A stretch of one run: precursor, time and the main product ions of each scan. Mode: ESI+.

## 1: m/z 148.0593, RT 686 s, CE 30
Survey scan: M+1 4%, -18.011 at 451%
55.0546 100
58.8500 63
76.6599 63
85.3837 79
107.1964 72
148.0589 97

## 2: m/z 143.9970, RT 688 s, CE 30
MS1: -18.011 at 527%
60.5286 45
67.6166 41
71.4172 42
83.4612 49
88.0758 50
98.0601 100

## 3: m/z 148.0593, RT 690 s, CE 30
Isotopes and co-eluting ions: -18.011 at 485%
52.5490 71
55.0545 100
71.3516 73
85.0977 73

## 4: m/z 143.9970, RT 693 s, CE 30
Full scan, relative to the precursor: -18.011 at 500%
53.4054 59
98.0604 100
126.4603 62
130.8484 65

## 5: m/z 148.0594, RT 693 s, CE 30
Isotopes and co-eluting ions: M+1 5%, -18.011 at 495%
55.0545 100
63.0067 73
83.9969 72
84.0443 82
90.9411 80

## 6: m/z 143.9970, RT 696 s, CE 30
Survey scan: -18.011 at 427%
58.9142 49
98.0600 100
113.0774 48

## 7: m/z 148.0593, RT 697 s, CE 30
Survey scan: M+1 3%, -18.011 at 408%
51.9185 76
59.9812 71
103.0381 85
148.0603 100

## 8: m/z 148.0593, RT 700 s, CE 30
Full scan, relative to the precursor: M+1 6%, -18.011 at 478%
69.4098 89
146.2035 77
148.0599 100

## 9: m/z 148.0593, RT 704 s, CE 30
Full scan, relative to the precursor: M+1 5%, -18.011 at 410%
55.0546 82
63.0067 71
82.0653 46
84.0444 52
148.0597 100

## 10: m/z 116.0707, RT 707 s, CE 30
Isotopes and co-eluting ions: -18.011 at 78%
70.0653 100
116.0707 30

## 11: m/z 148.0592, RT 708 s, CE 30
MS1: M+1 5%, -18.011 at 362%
84.0446 72
131.0113 60
148.0596 100

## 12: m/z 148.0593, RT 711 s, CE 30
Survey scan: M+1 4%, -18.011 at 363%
63.0070 67
138.9165 50
148.0595 100

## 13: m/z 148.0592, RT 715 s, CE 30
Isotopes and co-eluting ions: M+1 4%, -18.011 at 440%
55.0544 92
63.0068 100
84.0442 83
85.0305 80
148.0588 76

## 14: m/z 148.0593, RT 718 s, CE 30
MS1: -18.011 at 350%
62.9045 62
68.2789 59
73.2890 65
75.8585 57
82.0648 100
148.0600 91

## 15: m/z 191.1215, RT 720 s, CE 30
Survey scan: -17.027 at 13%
105.9630 92
146.0629 100
149.9527 23

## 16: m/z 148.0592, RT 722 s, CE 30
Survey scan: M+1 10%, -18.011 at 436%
55.0546 100
76.0675 65
79.0601 70
82.0654 72

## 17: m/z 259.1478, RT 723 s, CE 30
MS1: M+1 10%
68.4197 7
73.6882 6
80.7768 7
89.4669 7
105.3404 6
107.9307 7
154.9696 100
210.1461 7
219.5902 14

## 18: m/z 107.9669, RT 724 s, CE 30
53.0854 60
78.6859 61
79.4469 60
80.0495 100
83.7698 55

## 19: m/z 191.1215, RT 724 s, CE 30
53.9342 48
105.9629 100
146.0629 72

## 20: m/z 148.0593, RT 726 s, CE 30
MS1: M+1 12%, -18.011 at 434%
55.0545 100
64.7682 59
148.0597 83

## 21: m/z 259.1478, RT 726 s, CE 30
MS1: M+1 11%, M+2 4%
53.2354 6
53.2969 6
61.6008 6
76.7962 7
78.1666 6
116.4593 6
154.9695 100
216.7206 35
243.9620 7

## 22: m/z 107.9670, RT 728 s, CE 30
51.1347 49
62.6309 56
66.6561 48
68.9946 51
74.8505 53
80.0493 100
83.2534 47

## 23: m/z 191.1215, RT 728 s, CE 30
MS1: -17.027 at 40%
57.0168 43
105.9629 100
146.0613 52
167.9649 62

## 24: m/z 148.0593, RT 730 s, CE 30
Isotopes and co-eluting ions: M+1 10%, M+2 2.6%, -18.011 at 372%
53.8564 79
77.3907 90
81.2038 93
91.6233 82
119.7040 77
148.0597 100

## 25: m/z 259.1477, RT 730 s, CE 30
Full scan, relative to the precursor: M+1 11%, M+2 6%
62.9818 7
154.9694 100
206.9535 6

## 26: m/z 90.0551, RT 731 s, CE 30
72.0808 100
90.0550 10

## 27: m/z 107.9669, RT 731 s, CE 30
60.7634 67
80.0496 100
100.1031 75

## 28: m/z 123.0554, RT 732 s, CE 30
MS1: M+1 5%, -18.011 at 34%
80.0494 14
123.0554 100

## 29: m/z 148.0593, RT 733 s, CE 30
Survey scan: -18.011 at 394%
60.0516 53
61.0918 48
63.0069 63
103.0381 100
148.0595 93

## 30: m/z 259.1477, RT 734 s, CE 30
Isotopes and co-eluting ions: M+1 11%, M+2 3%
62.9821 5
134.9176 4
154.9692 100

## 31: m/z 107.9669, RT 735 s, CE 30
80.0497 100
105.7630 44

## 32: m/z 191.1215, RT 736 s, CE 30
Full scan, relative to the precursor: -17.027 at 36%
56.0250 100
105.9631 91
167.9638 92

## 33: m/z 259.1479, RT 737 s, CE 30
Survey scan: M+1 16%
56.6384 4
76.3871 5
134.4141 4
144.4654 5
154.9694 100
211.1987 4
216.7088 19
216.7320 7

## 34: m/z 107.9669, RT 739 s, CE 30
80.0445 58
80.0497 100

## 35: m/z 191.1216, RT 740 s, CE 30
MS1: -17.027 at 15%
104.1352 39
105.9633 100

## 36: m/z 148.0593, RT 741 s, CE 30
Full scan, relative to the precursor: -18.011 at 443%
84.0443 100
89.0215 90
92.4388 92

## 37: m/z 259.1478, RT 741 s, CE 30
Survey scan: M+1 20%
62.9820 9
104.0372 4
131.0937 5
154.9693 100

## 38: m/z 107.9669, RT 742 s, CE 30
80.0493 100
82.8598 47
88.4953 59
105.6311 57

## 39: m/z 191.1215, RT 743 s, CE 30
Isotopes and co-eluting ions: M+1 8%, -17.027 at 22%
54.9860 51
62.0640 39
105.9629 100

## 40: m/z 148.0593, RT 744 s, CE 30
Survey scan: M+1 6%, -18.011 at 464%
55.0543 72
63.0066 100
75.9309 69
77.0231 67
86.9795 74
105.0185 68
126.8733 76
127.1040 72

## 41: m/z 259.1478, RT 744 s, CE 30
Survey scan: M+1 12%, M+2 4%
62.9821 10
154.9692 100
180.0004 4
211.8858 5

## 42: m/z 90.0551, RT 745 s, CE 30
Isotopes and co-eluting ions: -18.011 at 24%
72.0808 100

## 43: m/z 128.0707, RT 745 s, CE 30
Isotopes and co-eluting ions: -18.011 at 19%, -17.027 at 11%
82.0654 81
100.0552 12
100.0760 20
128.0712 100

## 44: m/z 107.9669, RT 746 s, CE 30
80.0499 100
81.3220 95

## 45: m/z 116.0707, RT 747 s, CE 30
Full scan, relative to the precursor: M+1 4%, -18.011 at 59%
70.0653 100
116.0709 26

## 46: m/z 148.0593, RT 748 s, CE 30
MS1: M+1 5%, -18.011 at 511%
84.0443 100
103.0380 95
132.9227 85

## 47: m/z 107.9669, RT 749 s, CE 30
60.1800 68
73.9531 70
80.0496 100
82.8495 67

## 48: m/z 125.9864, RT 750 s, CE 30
84.9598 100
90.0920 7
102.9701 14

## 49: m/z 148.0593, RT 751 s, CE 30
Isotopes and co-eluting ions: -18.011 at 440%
55.0546 87
84.0446 87
103.0375 100
148.0598 88

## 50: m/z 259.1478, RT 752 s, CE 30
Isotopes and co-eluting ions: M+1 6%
62.9821 6
154.9691 100

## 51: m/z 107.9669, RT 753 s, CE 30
64.2900 100
84.6586 99

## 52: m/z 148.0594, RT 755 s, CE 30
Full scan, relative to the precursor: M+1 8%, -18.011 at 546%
60.8168 69
64.6491 67
82.0654 81
84.0447 95
113.7531 64
128.2174 77
132.2388 81
148.0596 100

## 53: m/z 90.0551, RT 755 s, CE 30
72.0809 100
90.0554 9

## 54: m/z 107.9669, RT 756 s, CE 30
79.3336 75
80.0497 100
96.6425 77

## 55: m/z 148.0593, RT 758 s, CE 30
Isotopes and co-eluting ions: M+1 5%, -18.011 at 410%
50.8670 56
54.3067 42
56.2793 52
62.6371 46
63.0070 56
68.8751 50
84.0444 100
90.4643 52
129.6249 59
148.0599 80

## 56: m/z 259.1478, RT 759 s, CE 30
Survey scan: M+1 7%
62.9820 8
82.9563 4
154.9692 100

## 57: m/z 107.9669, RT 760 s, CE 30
93.9744 100

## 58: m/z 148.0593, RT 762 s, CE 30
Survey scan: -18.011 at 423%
55.0545 89
56.9656 67
63.0068 100
84.0449 88
98.0600 69
102.0557 77
144.9327 79

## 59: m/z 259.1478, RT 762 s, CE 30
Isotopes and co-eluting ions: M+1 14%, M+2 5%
62.9821 5
75.8798 5
80.8749 5
154.9692 100

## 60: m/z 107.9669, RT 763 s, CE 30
55.2950 78
57.7987 65
80.0497 100
98.4942 72

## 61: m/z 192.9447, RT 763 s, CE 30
107.9670 100

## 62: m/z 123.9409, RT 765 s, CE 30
86.0521 61
96.0442 100

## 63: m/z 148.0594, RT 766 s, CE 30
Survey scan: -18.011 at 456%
51.6514 80
54.9466 76
82.3034 86
84.0446 100
102.6564 76

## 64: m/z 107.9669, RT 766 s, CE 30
51.8909 43
52.1830 56
80.0495 100

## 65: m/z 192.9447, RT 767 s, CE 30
107.9668 100

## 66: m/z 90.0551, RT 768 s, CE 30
72.0809 100

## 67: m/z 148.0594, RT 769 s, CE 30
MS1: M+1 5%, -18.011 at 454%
55.0545 88
84.0450 75
148.0596 100

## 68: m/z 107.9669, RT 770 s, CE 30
51.7417 55
66.2711 42
69.0421 44
80.0494 100

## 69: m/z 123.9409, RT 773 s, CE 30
55.0057 74
96.0442 100

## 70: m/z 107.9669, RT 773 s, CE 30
50.1453 57
52.1896 65
55.9652 61
59.2742 62
80.0495 100
92.7692 69

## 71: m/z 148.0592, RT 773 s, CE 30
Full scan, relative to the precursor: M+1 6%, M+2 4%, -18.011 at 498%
52.2099 77
65.5060 81
68.3967 73
84.0443 100

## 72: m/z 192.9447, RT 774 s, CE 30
107.9669 100

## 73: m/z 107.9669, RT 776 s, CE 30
80.0269 69
80.0492 100
89.0892 81

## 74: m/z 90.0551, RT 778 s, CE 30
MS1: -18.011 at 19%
72.0809 100

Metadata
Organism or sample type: Arabidopsis thaliana
Mass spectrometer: Thermo Q Exactive HF hybrid Orbitrap
Material: plant tissue
Method: HILIC amide, positive mode
Project: Arabidopsis Nit1 knockout metabolomics
